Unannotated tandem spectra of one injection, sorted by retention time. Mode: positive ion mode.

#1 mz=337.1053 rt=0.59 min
337.104 : 100.0,
115.099 : 12.6,
319.109 : 12.0,
273.107 : 11.3,
201.157 : 11.0,
85.030 : 10.4,
183.080 : 10.0,
252.023 : 9.7,
329.656 : 9.4,
242.102 : 9.1,
154.964 : 8.7,
210.939 : 8.4,
296.030 : 8.4,
99.078 : 8.1

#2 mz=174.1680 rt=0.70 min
156.138 : 100.0,
174.169 : 24.9,
157.142 : 18.6,
150.019 : 7.7,
85.066 : 4.7,
102.090 : 4.4,
115.093 : 3.8,
132.008 : 3.1,
89.106 : 3.0,
154.033 : 3.0,
140.035 : 2.7,
127.087 : 2.5,
132.105 : 2.5,
128.072 : 2.4

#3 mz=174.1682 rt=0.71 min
156.138 : 100.0,
174.166 : 19.7,
157.141 : 13.6,
150.016 : 8.6,
85.063 : 8.0,
151.039 : 5.5,
89.109 : 4.3,
149.986 : 3.2,
86.096 : 2.4,
131.960 : 2.4,
132.007 : 2.0

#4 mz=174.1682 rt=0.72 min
156.138 : 100.0,
157.142 : 20.2,
174.168 : 19.5,
85.063 : 7.9,
150.013 : 6.1,
132.001 : 3.3,
128.067 : 2.5

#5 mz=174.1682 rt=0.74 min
156.139 : 100.0,
174.168 : 29.8,
157.144 : 15.6,
114.089 : 9.1,
85.062 : 6.9,
150.014 : 5.1,
132.002 : 4.9,
150.001 : 4.1,
102.091 : 3.9,
131.044 : 3.3,
85.959 : 3.2,
104.005 : 2.6,
128.030 : 2.4,
158.005 : 2.4

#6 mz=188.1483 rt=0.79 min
145.133 : 100.0,
128.106 : 76.3,
86.096 : 43.5,
188.148 : 21.9,
129.111 : 21.0,
146.139 : 12.1,
169.135 : 8.6,
163.944 : 8.3,
97.098 : 4.8,
114.056 : 4.8,
86.074 : 4.2,
90.947 : 3.9,
133.034 : 3.8,
159.967 : 3.5

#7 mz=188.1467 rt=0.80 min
145.134 : 100.0,
128.107 : 54.8,
86.096 : 36.2,
169.134 : 12.8,
146.136 : 11.8,
181.952 : 7.5,
114.096 : 3.1,
137.066 : 2.8,
163.999 : 2.6,
87.102 : 2.5,
125.987 : 2.5,
144.028 : 2.5,
144.181 : 2.5,
159.968 : 2.4

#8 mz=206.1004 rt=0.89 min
188.071 : 100.0,
146.060 : 44.2,
144.081 : 14.0,
118.065 : 12.0,
159.092 : 11.9,
189.073 : 8.3,
132.080 : 4.7,
143.072 : 4.4,
147.063 : 4.2,
115.055 : 4.1,
170.058 : 3.5,
160.074 : 2.8,
206.101 : 2.6,
160.096 : 2.5

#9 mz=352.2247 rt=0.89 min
222.115 : 100.0,
223.112 : 42.4,
114.089 : 30.9,
331.227 : 26.1,
217.972 : 21.2,
166.059 : 18.2,
237.040 : 18.2,
323.006 : 17.6,
117.060 : 17.0,
282.982 : 17.0,
146.054 : 16.4,
162.057 : 16.4,
239.075 : 15.8,
265.048 : 15.8

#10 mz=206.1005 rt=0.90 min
188.071 : 100.0,
146.061 : 38.3,
118.065 : 14.1,
189.074 : 11.1,
144.081 : 9.7,
159.092 : 8.0,
132.080 : 5.6,
170.059 : 5.0,
143.072 : 3.8,
142.065 : 3.5,
130.067 : 3.4,
147.065 : 2.3

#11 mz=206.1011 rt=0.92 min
188.071 : 100.0,
146.060 : 40.9,
189.074 : 13.7,
118.065 : 12.5,
144.081 : 9.4,
159.092 : 8.6,
132.081 : 5.5,
143.073 : 5.1,
170.060 : 4.5,
147.063 : 3.5,
130.066 : 2.6,
142.066 : 2.5

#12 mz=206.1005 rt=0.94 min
188.071 : 100.0,
146.060 : 38.5,
144.081 : 11.5,
118.065 : 10.9,
189.075 : 10.2,
159.092 : 7.6,
132.081 : 5.9,
170.060 : 5.0,
143.073 : 3.8,
147.063 : 3.4,
142.065 : 2.4,
130.064 : 2.1,
115.054 : 2.0

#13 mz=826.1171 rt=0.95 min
622.029 : 100.0,
188.070 : 29.5,
205.099 : 21.8,
623.040 : 12.7,
146.061 : 7.4,
475.990 : 5.5,
539.995 : 3.8,
189.074 : 3.6,
455.994 : 3.6,
351.956 : 3.5,
478.000 : 3.5,
212.914 : 3.3,
393.978 : 3.3,
415.978 : 3.3

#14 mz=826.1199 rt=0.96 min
622.031 : 100.0,
205.098 : 27.7,
188.073 : 15.9,
623.031 : 14.6,
144.080 : 5.2,
624.037 : 4.6,
189.076 : 4.4,
558.023 : 4.0,
540.008 : 2.6,
352.941 : 2.6,
726.050 : 2.6,
254.946 : 2.4,
419.056 : 2.4,
371.171 : 2.3

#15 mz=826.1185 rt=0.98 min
622.027 : 100.0,
205.098 : 38.4,
188.072 : 16.4,
623.033 : 13.7,
206.101 : 7.7,
189.075 : 7.5,
144.082 : 5.9,
146.059 : 5.5,
558.022 : 5.3,
415.975 : 5.2,
559.024 : 4.9,
413.983 : 4.7,
477.990 : 4.3,
586.782 : 4.2

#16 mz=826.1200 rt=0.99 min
622.029 : 100.0,
205.098 : 32.1,
188.072 : 22.0,
623.029 : 21.2,
189.078 : 7.1,
476.006 : 5.8,
539.995 : 5.8,
339.026 : 5.5,
558.010 : 5.3,
474.949 : 4.7,
351.953 : 4.5,
773.095 : 4.4,
289.939 : 4.2,
657.541 : 4.1

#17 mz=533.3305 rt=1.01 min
267.169 : 100.0,
250.145 : 31.6,
137.060 : 13.2,
268.180 : 9.5,
179.073 : 5.2,
110.071 : 4.3,
412.959 : 4.2,
475.899 : 4.2,
479.900 : 4.2,
249.225 : 3.9,
269.191 : 3.9,
366.931 : 3.9,
402.917 : 3.9,
266.031 : 3.6

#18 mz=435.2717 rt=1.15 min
229.131 : 100.0,
230.137 : 25.4,
423.909 : 11.3,
396.707 : 11.0,
246.931 : 10.7,
177.055 : 9.4,
356.370 : 9.1,
361.059 : 8.8,
382.180 : 8.8,
140.143 : 8.1,
355.207 : 8.1,
251.898 : 6.9,
289.165 : 6.9,
406.949 : 6.9

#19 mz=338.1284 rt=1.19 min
130.065 : 100.0,
214.963 : 14.0,
176.073 : 13.7,
215.043 : 12.6,
249.990 : 11.9,
333.107 : 11.9,
273.000 : 10.8,
131.063 : 10.4,
312.914 : 10.1,
110.074 : 9.4,
295.078 : 9.4,
140.984 : 9.0,
302.129 : 9.0,
169.050 : 8.6

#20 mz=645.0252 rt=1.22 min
251.091 : 100.0,
514.417 : 76.1,
468.844 : 67.4,
376.944 : 63.0,
417.426 : 63.0,
526.225 : 63.0,
187.076 : 60.8,
628.505 : 58.7,
468.462 : 56.5,
253.102 : 54.4,
431.881 : 54.4,
473.463 : 54.4,
622.032 : 54.4,
524.419 : 52.2

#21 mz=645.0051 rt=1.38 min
493.906 : 100.0,
537.881 : 97.0,
566.952 : 94.1,
592.964 : 91.1,
528.477 : 85.3,
413.996 : 82.3,
417.842 : 82.3,
540.637 : 82.3,
556.640 : 82.3,
381.925 : 79.4,
492.401 : 76.5,
275.932 : 73.5,
495.310 : 73.5,
357.237 : 70.6

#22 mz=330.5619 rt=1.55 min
162.057 : 100.0,
282.029 : 71.7,
208.062 : 63.3,
264.019 : 26.5,
218.014 : 23.2,
228.052 : 22.0,
190.047 : 17.8,
236.036 : 14.0,
238.035 : 13.4,
209.066 : 11.4,
163.058 : 11.2,
220.029 : 11.2,
192.033 : 10.8,
254.032 : 10.4

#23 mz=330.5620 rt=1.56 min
162.055 : 100.0,
282.029 : 67.4,
208.062 : 43.8,
190.048 : 23.2,
238.037 : 20.3,
300.039 : 19.4,
254.035 : 16.1,
210.046 : 11.2,
264.018 : 9.7,
283.033 : 8.5,
256.044 : 7.9,
236.049 : 6.9,
211.051 : 5.9,
202.021 : 5.8

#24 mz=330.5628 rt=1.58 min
162.054 : 100.0,
282.029 : 90.4,
190.052 : 42.9,
208.061 : 30.0,
300.042 : 23.6,
210.044 : 19.0,
264.021 : 15.3,
163.056 : 15.2,
220.026 : 14.5,
209.065 : 13.1,
229.158 : 11.7,
202.019 : 9.5,
174.021 : 9.0,
200.003 : 8.5

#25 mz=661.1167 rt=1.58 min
453.062 : 100.0,
282.029 : 78.5,
208.061 : 33.1,
471.072 : 28.2,
264.021 : 25.0,
454.064 : 23.5,
256.049 : 18.5,
238.041 : 15.8,
509.020 : 12.7,
359.048 : 12.2,
300.042 : 12.1,
472.062 : 9.1,
162.053 : 8.8,
190.052 : 7.9

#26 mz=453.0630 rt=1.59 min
282.029 : 100.0,
453.060 : 44.4,
254.033 : 27.4,
300.044 : 27.2,
210.043 : 24.0,
238.044 : 23.1,
192.032 : 21.1,
273.027 : 21.1,
264.026 : 16.0,
218.014 : 15.3,
220.031 : 15.1,
223.016 : 13.6,
208.063 : 12.6,
283.033 : 12.6

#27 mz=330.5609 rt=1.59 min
162.055 : 100.0,
282.030 : 57.9,
208.062 : 42.1,
238.038 : 17.1,
264.015 : 16.2,
300.044 : 15.1,
210.042 : 15.0,
190.049 : 11.6,
256.051 : 10.4,
228.057 : 9.8,
254.037 : 9.4,
236.039 : 8.8,
144.044 : 8.6,
163.057 : 8.2

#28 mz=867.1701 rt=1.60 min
453.060 : 100.0,
471.076 : 45.6,
282.031 : 41.5,
660.115 : 30.7,
264.018 : 28.4,
661.119 : 20.3,
256.049 : 14.5,
454.067 : 14.1,
472.067 : 9.9,
220.033 : 8.7,
300.040 : 8.2,
455.066 : 5.2,
246.013 : 5.1,
457.047 : 5.0

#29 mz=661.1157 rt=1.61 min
453.060 : 100.0,
282.027 : 52.2,
471.070 : 42.0,
264.019 : 26.0,
454.066 : 19.7,
246.010 : 15.7,
208.058 : 14.8,
162.053 : 13.4,
359.045 : 13.0,
300.036 : 11.4,
202.018 : 10.5,
192.035 : 9.0,
275.023 : 7.9,
220.033 : 7.7

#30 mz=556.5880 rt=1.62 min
208.061 : 100.0,
282.024 : 34.1,
453.054 : 23.4,
162.057 : 20.6,
230.039 : 19.7,
446.068 : 15.2,
220.034 : 13.5,
264.020 : 13.5,
353.096 : 12.1,
209.060 : 11.8,
273.027 : 11.3,
238.035 : 11.0,
349.032 : 10.7,
231.048 : 10.4

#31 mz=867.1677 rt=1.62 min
453.063 : 100.0,
282.030 : 58.6,
471.071 : 35.4,
454.064 : 21.5,
660.116 : 21.3,
264.018 : 18.9,
661.111 : 13.4,
473.083 : 7.3,
300.039 : 6.8,
472.076 : 5.9,
210.044 : 5.3,
256.045 : 5.2,
556.589 : 4.5,
246.011 : 4.3

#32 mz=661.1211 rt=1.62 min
453.061 : 100.0,
282.029 : 88.6,
471.072 : 40.5,
454.068 : 32.3,
264.017 : 26.2,
162.053 : 25.3,
202.019 : 23.9,
273.020 : 21.1,
208.066 : 19.9,
252.026 : 14.8,
220.027 : 12.8,
472.079 : 11.6,
283.031 : 11.4,
300.035 : 11.4

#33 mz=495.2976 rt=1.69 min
495.296 : 100.0,
493.281 : 59.3,
155.116 : 13.9,
350.148 : 10.2,
129.135 : 9.8,
145.069 : 7.5,
212.174 : 6.7,
353.974 : 6.7,
112.113 : 6.4,
467.259 : 6.4,
452.265 : 6.0,
301.857 : 5.6,
384.062 : 5.6,
318.974 : 5.4

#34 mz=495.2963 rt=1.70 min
495.296 : 100.0,
493.287 : 43.3,
229.205 : 10.8,
112.115 : 8.8,
478.275 : 8.5,
225.106 : 7.6,
325.171 : 7.6,
129.142 : 7.1,
464.243 : 7.0,
212.174 : 6.0,
238.966 : 6.0,
348.011 : 5.4,
285.198 : 5.3,
341.046 : 4.9

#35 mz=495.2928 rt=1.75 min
495.300 : 100.0,
493.283 : 19.6,
161.060 : 14.5,
229.198 : 9.4,
155.118 : 8.7,
225.090 : 5.6,
424.053 : 5.4,
407.458 : 5.0,
253.086 : 4.9,
171.151 : 4.5,
350.139 : 4.4,
98.094 : 4.1,
265.087 : 4.1,
302.107 : 4.1

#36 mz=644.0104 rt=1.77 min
644.008 : 100.0,
640.994 : 17.6,
537.878 : 11.7,
524.887 : 11.1,
430.971 : 10.6,
602.015 : 9.2,
500.338 : 8.9,
400.738 : 8.4,
529.044 : 8.1,
534.633 : 8.1,
257.153 : 7.8,
467.994 : 7.2,
511.976 : 7.2,
588.861 : 7.2

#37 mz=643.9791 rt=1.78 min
508.131 : 100.0,
374.411 : 90.5,
452.332 : 90.5,
170.096 : 83.4,
409.492 : 83.4,
598.745 : 83.4,
375.946 : 81.0,
533.729 : 78.6,
639.406 : 78.6,
419.883 : 76.2,
575.896 : 76.2,
363.887 : 71.4,
587.884 : 71.4,
110.062 : 69.0

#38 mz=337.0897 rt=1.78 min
206.117 : 100.0,
193.082 : 55.7,
245.037 : 55.7,
300.895 : 54.3,
264.100 : 52.8,
213.140 : 50.0,
331.898 : 44.3,
303.923 : 42.8,
314.203 : 37.1,
100.075 : 34.3,
120.081 : 34.3,
137.058 : 34.3,
180.119 : 34.3,
319.198 : 34.3

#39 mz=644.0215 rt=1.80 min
412.436 : 100.0,
534.891 : 92.9,
415.008 : 88.1,
599.453 : 85.7,
463.257 : 78.6,
325.955 : 76.2,
332.167 : 76.2,
461.980 : 73.8,
241.048 : 71.4,
457.186 : 66.6,
464.047 : 66.6,
507.597 : 64.3,
622.485 : 64.3,
348.921 : 61.9

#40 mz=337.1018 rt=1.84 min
337.103 : 100.0,
323.341 : 6.8,
206.122 : 6.0,
299.041 : 5.6,
200.124 : 4.8,
234.119 : 4.3,
334.077 : 4.3,
158.943 : 4.1,
326.028 : 4.1,
307.140 : 4.0,
264.160 : 3.8,
319.207 : 3.6,
331.218 : 3.6,
129.100 : 3.5

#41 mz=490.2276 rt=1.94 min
203.103 : 100.0,
288.130 : 16.2,
204.103 : 15.2,
490.228 : 14.7,
187.110 : 12.9,
470.210 : 9.8,
273.049 : 8.8,
407.376 : 8.8,
464.912 : 8.5,
159.091 : 8.2,
403.947 : 8.2,
268.067 : 8.0,
371.130 : 7.5,
412.827 : 7.5

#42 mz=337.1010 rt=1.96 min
337.104 : 100.0,
206.120 : 9.1,
319.203 : 7.8,
234.121 : 7.0,
299.947 : 4.9,
252.134 : 4.5,
304.745 : 4.5,
321.176 : 4.5,
118.089 : 4.4,
335.218 : 4.4,
235.014 : 4.2,
117.072 : 4.0,
195.105 : 4.0,
271.005 : 4.0

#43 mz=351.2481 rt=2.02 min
206.118 : 100.0,
351.250 : 32.7,
207.125 : 10.6,
149.063 : 9.2,
128.104 : 6.0,
349.155 : 4.4,
299.100 : 3.9,
221.090 : 3.8,
332.231 : 3.8,
294.226 : 3.4,
191.019 : 3.3,
207.088 : 3.3,
236.037 : 3.3,
349.238 : 3.3

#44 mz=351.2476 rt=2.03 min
206.118 : 100.0,
351.248 : 25.8,
128.109 : 12.2,
207.119 : 9.0,
149.059 : 7.6,
332.236 : 3.5,
333.226 : 3.3,
107.048 : 3.0,
277.192 : 3.0,
167.038 : 2.5,
279.816 : 2.5

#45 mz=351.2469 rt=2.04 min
206.118 : 100.0,
351.249 : 64.1,
207.123 : 14.7,
128.106 : 7.7,
202.192 : 5.0,
107.049 : 4.2,
129.140 : 3.2,
185.164 : 3.1,
333.223 : 2.7,
277.188 : 2.5,
121.066 : 2.3,
332.233 : 2.0

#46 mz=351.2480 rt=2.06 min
206.118 : 100.0,
351.247 : 49.2,
207.121 : 16.1,
149.060 : 7.4,
107.048 : 5.4,
202.191 : 3.6,
332.245 : 2.5,
121.065 : 2.1,
129.113 : 2.1,
208.127 : 2.1,
233.153 : 2.1

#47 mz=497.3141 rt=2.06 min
497.311 : 100.0,
377.256 : 39.7,
277.183 : 10.8,
303.169 : 8.9,
304.177 : 8.3,
173.104 : 8.1,
323.244 : 7.0,
368.008 : 7.0,
197.121 : 6.4,
123.972 : 6.0,
333.182 : 6.0,
356.905 : 6.0,
362.233 : 6.0,
271.183 : 5.8

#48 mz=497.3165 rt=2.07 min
497.311 : 100.0,
377.257 : 15.9,
363.246 : 7.3,
155.120 : 6.9,
229.206 : 5.8,
147.045 : 5.4,
446.946 : 5.4,
351.281 : 5.0,
362.226 : 5.0,
407.129 : 5.0,
404.476 : 4.6,
176.104 : 4.5,
495.305 : 4.5,
331.185 : 4.4

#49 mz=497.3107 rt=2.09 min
497.313 : 100.0,
377.256 : 32.1,
495.294 : 19.8,
348.230 : 11.3,
147.043 : 9.5,
351.278 : 8.0,
155.119 : 7.5,
378.260 : 7.5,
204.103 : 7.3,
410.145 : 7.1,
217.075 : 6.9,
424.226 : 6.6,
369.135 : 5.9,
200.170 : 5.6

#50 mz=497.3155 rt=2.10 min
497.318 : 100.0,
377.257 : 19.2,
112.116 : 9.4,
147.045 : 9.2,
204.096 : 8.9,
155.121 : 8.5,
148.048 : 7.9,
351.272 : 7.7,
378.258 : 6.7,
362.235 : 6.2,
379.263 : 6.2,
495.286 : 6.2,
170.019 : 5.3,
384.917 : 5.1

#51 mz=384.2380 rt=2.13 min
86.096 : 100.0,
384.239 : 75.3,
341.219 : 55.8,
185.131 : 49.4,
244.166 : 24.0,
201.088 : 21.2,
314.173 : 19.6,
157.132 : 17.9,
147.114 : 12.9,
342.221 : 7.9,
173.126 : 7.5,
87.098 : 7.4,
215.139 : 6.5,
129.102 : 6.4

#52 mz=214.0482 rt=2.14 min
214.050 : 100.0,
143.996 : 37.6,
145.016 : 10.2,
102.969 : 9.6,
145.132 : 8.9,
163.031 : 8.6,
128.109 : 8.3,
157.887 : 8.3,
157.013 : 7.3,
173.164 : 7.3,
129.076 : 7.0,
196.173 : 7.0,
162.012 : 6.7,
177.032 : 6.4

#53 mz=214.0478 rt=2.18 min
214.048 : 100.0,
111.066 : 9.4,
110.069 : 8.9,
143.998 : 8.7,
137.028 : 8.4,
168.083 : 7.9,
161.991 : 6.9,
193.047 : 6.9,
102.971 : 6.7,
145.991 : 6.4,
188.927 : 5.9,
85.102 : 5.4,
161.096 : 5.4,
121.044 : 5.2

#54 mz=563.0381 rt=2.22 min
293.014 : 100.0,
294.015 : 15.8,
295.011 : 10.6,
311.025 : 5.8,
345.003 : 4.2,
271.034 : 3.7,
313.028 : 2.8,
290.008 : 2.7,
156.012 : 2.5,
296.109 : 2.0

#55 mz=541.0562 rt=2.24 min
271.032 : 100.0,
156.013 : 50.2,
272.032 : 15.4,
273.031 : 7.4,
363.005 : 7.0,
345.014 : 4.9,
326.988 : 4.9,
460.052 : 4.4,
157.010 : 3.8,
243.024 : 3.7,
454.016 : 3.5,
159.008 : 3.3,
462.501 : 3.3,
92.050 : 3.0

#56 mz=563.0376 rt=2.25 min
293.013 : 100.0,
171.075 : 16.3,
500.038 : 13.8,
413.915 : 12.5,
508.050 : 12.2,
156.012 : 11.5,
295.010 : 11.5,
426.024 : 11.5,
391.343 : 11.2,
393.980 : 11.2,
311.024 : 10.9,
422.276 : 10.9,
511.301 : 10.9,
80.051 : 10.6

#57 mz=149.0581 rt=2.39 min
149.060 : 100.0,
121.065 : 61.0,
107.047 : 14.0,
77.040 : 11.2,
105.037 : 11.2,
122.068 : 8.3,
132.004 : 8.3,
147.047 : 8.0,
99.006 : 7.7,
125.017 : 7.2,
103.054 : 6.9,
108.987 : 6.6,
133.060 : 5.7,
88.952 : 5.2

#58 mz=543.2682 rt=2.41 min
279.135 : 100.0,
280.134 : 20.5,
195.084 : 7.4,
244.132 : 7.2,
214.077 : 6.2,
425.028 : 5.9,
415.226 : 5.8,
420.176 : 5.8,
375.007 : 5.6,
331.205 : 5.5,
263.089 : 5.2,
382.112 : 5.2,
336.205 : 4.9,
538.978 : 4.9

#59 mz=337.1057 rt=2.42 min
337.103 : 100.0,
319.129 : 14.9,
86.098 : 8.9,
132.096 : 7.4,
185.104 : 6.5,
138.091 : 6.3,
334.718 : 6.3,
124.076 : 6.1,
301.133 : 6.1,
172.992 : 5.3,
219.032 : 5.0,
265.138 : 5.0,
180.106 : 4.9,
247.013 : 4.9

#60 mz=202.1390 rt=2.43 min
202.137 : 100.0,
125.083 : 63.3,
140.098 : 37.6,
195.115 : 31.6,
126.090 : 25.3,
193.098 : 25.3,
179.092 : 17.4,
194.141 : 16.8,
184.999 : 14.6,
193.072 : 14.2,
149.105 : 13.0,
134.099 : 12.7,
137.059 : 11.7,
163.152 : 11.1

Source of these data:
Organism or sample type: Homo sapiens
Acquired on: impact
Run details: time: day 2; material: feces; method: C18 reverse phase, ESI positive, Maxis Impact HD; clinical group: healthy; extract: ethanol-water (9:1)
Study: Malawi Legume Study
Repository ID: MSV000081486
